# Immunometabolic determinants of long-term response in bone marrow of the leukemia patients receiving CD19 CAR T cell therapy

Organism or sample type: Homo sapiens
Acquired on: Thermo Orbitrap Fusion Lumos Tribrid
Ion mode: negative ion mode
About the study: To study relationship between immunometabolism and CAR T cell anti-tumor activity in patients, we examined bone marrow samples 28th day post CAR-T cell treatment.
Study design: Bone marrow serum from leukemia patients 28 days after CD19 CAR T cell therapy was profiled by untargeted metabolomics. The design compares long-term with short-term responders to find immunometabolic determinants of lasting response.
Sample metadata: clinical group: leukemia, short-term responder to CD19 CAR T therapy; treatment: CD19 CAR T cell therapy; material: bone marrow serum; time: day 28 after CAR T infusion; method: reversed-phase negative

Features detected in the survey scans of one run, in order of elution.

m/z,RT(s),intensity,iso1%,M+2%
274.9854,98,3.3e5,-,-
117.9287,99,6.0e5,-,-
346.0693,99,5.6e5,-,-
425.0055,99,5.3e5,-,-
579.0697,99,5.1e5,-,-
130.0509,99,4.2e5,-,-
342.0443,99,3.3e5,-,-
335.0476,99,2.3e5,-,-
420.0830,99,2.1e5,-,-
351.9975,99,2.1e5,-,-
279.0596,100,1.1e6,-,-
185.9940,100,9.6e5,-,-
238.0253,100,9.4e5,-,-
429.0302,100,9.2e5,25,-
196.0227,100,8.5e5,-,-
334.0049,100,5.5e5,-,-
516.0738,100,4.2e5,29,-
371.0363,100,4.1e5,-,-
227.9605,100,4.0e5,-,-
187.9911,100,3.4e5,-,-
202.0485,100,3.3e5,-,-
240.0223,100,3.0e5,-,-
495.0195,100,2.8e5,-,-
311.0499,100,2.7e5,-,-
235.9681,100,2.6e5,-,-
389.0501,100,2.5e5,-,-
286.1747,100,2.2e5,-,-
547.0508,100,2.1e5,-,-
247.9847,100,2.1e5,-,-
130.0395,100,2.0e5,-,-
408.0263,100,2.0e5,-,-
300.0256,100,1.7e5,-,-
398.9808,100,1.7e5,-,-
594.0438,100,1.7e5,-,-
257.0779,100,2.6e5,-,-
216.0989,100,2.3e5,-,-
264.0101,100,1.8e5,-,-
316.0416,100,1.8e5,-,-
288.8770,101,6.0e5,-,-
290.8740,101,5.2e5,-,-
152.9782,101,2.5e5,-,-
331.0197,101,2.3e5,-,-
292.8709,101,1.7e5,-,-
384.9353,102,6.6e5,-,-
478.9224,102,5.5e5,-,-
382.9400,102,4.7e5,-,-
180.9733,102,3.6e5,-,-
160.0616,102,3.6e5,-,-
402.8987,102,3.4e5,-,-
212.9108,102,3.1e5,-,-
266.9237,102,2.7e5,-,-
351.8434,102,2.7e5,-,-
309.9011,102,2.6e5,-,-
410.9352,102,2.5e5,-,-
154.9738,102,2.1e5,-,-
303.9135,102,1.7e5,-,-
273.8272,102,1.1e6,-,-
277.8211,102,3.1e5,-,-
353.8404,102,2.1e5,-,-
146.9387,102,1.8e5,-,-
206.9727,103,1.7e5,-,-
174.9561,103,4.9e5,-,-
215.8685,103,3.0e5,-,-
196.9411,103,2.1e5,-,-
333.8385,103,1.9e5,-,-
164.9273,103,1.9e5,-,-
275.8241,104,1.0e6,-,-
255.8222,104,9.0e5,-,-
257.8192,104,8.9e5,-,-
160.8421,104,7.8e5,-,-
205.8397,104,5.3e5,-,-
207.8368,104,5.3e5,-,-
225.8974,104,4.1e5,-,-
207.9312,104,3.8e5,-,-
145.9309,104,3.6e5,-,-
219.8455,104,3.2e5,-,-
221.8425,104,2.3e5,-,-
125.8732,104,2.2e5,-,-
190.9286,104,2.2e5,-,-
217.8656,104,1.7e5,-,-
239.9031,104,1.7e5,-,-
209.8338,104,1.6e5,-,-
162.8392,104,7.0e5,-,-
188.9077,104,4.0e5,-,-
172.9372,104,3.4e5,-,-
170.9416,104,3.2e5,-,-
231.8849,104,2.3e5,-,-
320.0625,105,5.3e5,16,-
201.8021,105,3.9e5,-,-
259.8161,105,3.0e5,-,-
342.0444,105,2.1e5,-,-
189.0405,105,6.4e5,-,-
112.9916,105,4.7e5,-,-
302.0519,105,3.5e5,-,-
200.9850,105,1.9e5,-,-
193.8156,106,1.8e5,-,-
265.9668,107,9.8e5,8,-
179.0031,107,7.0e5,-,-
189.0320,107,6.1e5,7,-
255.9381,107,3.5e5,-,-
143.0264,107,2.4e5,-,-
257.0193,107,2.3e5,-,-
220.9454,107,2.2e5,-,-
181.0002,107,2.1e5,-,-
102.0276,107,9.5e5,-,-
309.0421,107,5.8e5,-,-
218.9484,107,5.3e5,-,-
117.0193,107,4.5e5,-,-
339.0786,107,3.5e5,-,-
235.0373,107,1.9e5,-,-
335.0535,107,1.7e5,-,-
287.0601,108,1.3e6,10,-
297.0151,108,6.9e5,-,-
440.0415,108,6.7e5,18,-
488.0286,108,6.2e5,18,-
331.9845,108,5.6e5,-,-
409.1121,108,5.3e5,12,-
403.0951,108,5.0e5,-,-
267.0542,108,4.8e5,-,-
281.0430,108,4.6e5,9,-
303.0262,108,4.6e5,-,-
260.9622,108,3.8e5,12,-
527.9740,108,3.0e5,28,-
299.0160,108,2.8e5,-,-
479.9868,108,2.7e5,25,-
249.9034,108,2.6e5,-,-
304.0276,108,2.6e5,-,-
155.8657,108,2.3e5,-,-
391.9900,108,2.1e5,-,-
457.0523,108,2.1e5,-,-
281.0521,108,2.0e5,-,-
497.0446,108,1.8e5,27,-
327.0055,109,1.3e6,11,6
239.9437,109,8.6e5,12,32
202.9779,109,6.2e5,-,-
271.9233,109,5.9e5,-,-
203.9669,109,5.9e5,-,-
462.0236,109,4.5e5,30,-
280.9390,109,4.3e5,-,-
264.0718,109,4.2e5,-,-
153.8686,109,3.9e5,-,-
210.9404,109,3.9e5,-,-
318.9976,109,3.6e5,-,-
262.9757,109,3.5e5,-,-
471.0392,109,3.5e5,19,-
353.9664,109,3.2e5,-,-
241.0032,109,3.0e5,-,-
279.8905,109,2.7e5,-,-
200.9824,109,2.5e5,-,-
294.0122,109,2.2e5,-,-
320.9980,109,1.8e5,-,-
323.0369,109,1.6e5,-,-
119.0321,109,4.3e5,-,-
463.9446,109,1.8e5,-,-
261.0530,110,4.0e5,-,-
204.9968,110,2.8e5,-,-
302.9211,110,2.3e5,-,-
226.9820,110,1.7e5,-,-
314.0667,111,5.3e5,12,9
432.9678,111,4.2e5,-,-
211.0139,111,3.2e5,-,-
284.0255,112,1.2e6,8,6
129.0194,112,8.9e5,6,-
216.9094,112,3.2e5,-,-
276.0175,112,2.5e5,-,-
412.0611,112,2.3e5,-,-
258.0263,112,2.1e5,-,-
289.9820,113,5.4e5,10,12
154.9188,113,2.3e5,-,-
273.9967,113,1.9e5,-,-
194.9276,113,1.7e5,-,-
164.9476,114,2.8e5,-,-
100.9337,114,2.3e5,-,-
157.8631,115,3.2e5,-,-
196.8852,115,2.9e5,-,-
186.9295,115,2.0e5,-,-
190.8885,115,1.8e5,-,-
164.9274,115,1.7e5,-,-
193.8157,115,1.6e5,-,-
162.8392,116,8.0e5,-,-
204.8928,116,7.2e5,-,-
179.8411,116,1.8e5,-,-
164.8362,116,2.5e5,-,-
265.8509,116,1.9e5,-,-
259.8161,117,4.8e5,-,-
205.8397,117,9.4e5,-,-
207.8367,117,9.4e5,-,-
215.8685,117,5.6e5,-,-
209.8338,117,3.0e5,-,-
160.8422,118,8.4e5,4,-
219.8455,118,6.2e5,-,-
241.8827,118,4.6e5,-,-
221.8425,118,4.0e5,-,-
217.8656,118,3.7e5,-,-
125.8732,118,3.6e5,-,-
127.8703,118,2.5e5,-,-
135.9021,118,2.1e5,-,-
272.8802,118,1.7e5,-,-
159.8602,118,2.0e5,-,-
130.0510,120,7.9e5,6,-
